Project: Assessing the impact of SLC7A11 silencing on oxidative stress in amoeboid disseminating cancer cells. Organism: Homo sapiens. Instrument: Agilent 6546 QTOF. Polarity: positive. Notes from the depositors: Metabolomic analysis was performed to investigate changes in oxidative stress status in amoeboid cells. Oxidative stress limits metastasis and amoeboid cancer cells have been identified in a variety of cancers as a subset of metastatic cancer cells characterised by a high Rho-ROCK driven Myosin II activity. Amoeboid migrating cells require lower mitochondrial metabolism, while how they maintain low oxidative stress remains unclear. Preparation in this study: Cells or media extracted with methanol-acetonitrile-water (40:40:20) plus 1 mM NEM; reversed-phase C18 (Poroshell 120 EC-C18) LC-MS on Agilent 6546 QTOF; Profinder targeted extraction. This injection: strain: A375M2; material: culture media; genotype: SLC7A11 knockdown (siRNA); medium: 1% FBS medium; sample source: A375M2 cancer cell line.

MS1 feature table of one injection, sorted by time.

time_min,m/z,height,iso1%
6.99,967.035,6.2e3,-
7.00,330.200,3.2e4,15
7.00,201.067,2.9e4,13
7.00,579.986,2.8e4,-
7.00,320.071,2.2e4,15
7.00,122.026,1.9e4,-
7.00,151.982,1.7e4,-
7.00,601.967,1.5e4,19
7.00,126.000,1.5e4,-
7.00,769.091,1.3e4,27
7.00,277.029,1.3e4,-
7.00,524.188,1.2e4,-
7.00,753.125,1.1e4,-
7.00,731.144,1.1e4,-
7.00,100.021,9.8e3,-
7.00,929.089,9.1e3,-
7.00,217.062,8.1e3,-
7.00,564.018,8.0e3,-
7.00,777.928,6.8e3,-
7.00,945.054,6.2e3,-
7.00,739.986,6.2e3,-
7.00,266.111,5.8e3,-
7.02,681.153,1.1e4,-
7.02,332.190,1.0e4,-
7.02,873.081,8.0e3,-
7.02,215.101,7.4e3,-
7.02,697.116,6.7e3,-
7.04,276.142,3.9e4,-
7.04,675.137,2.6e4,28
7.04,276.093,2.4e4,20
7.04,182.043,2.2e4,19
7.04,355.141,1.5e4,-
7.04,659.169,1.5e4,34
7.04,136.038,1.4e4,-
7.04,851.100,1.1e4,-
7.04,249.052,9.5e3,-
7.04,175.106,9.1e3,-
7.04,857.115,8.7e3,-
7.04,151.047,6.8e3,-
7.05,304.148,3.8e4,16
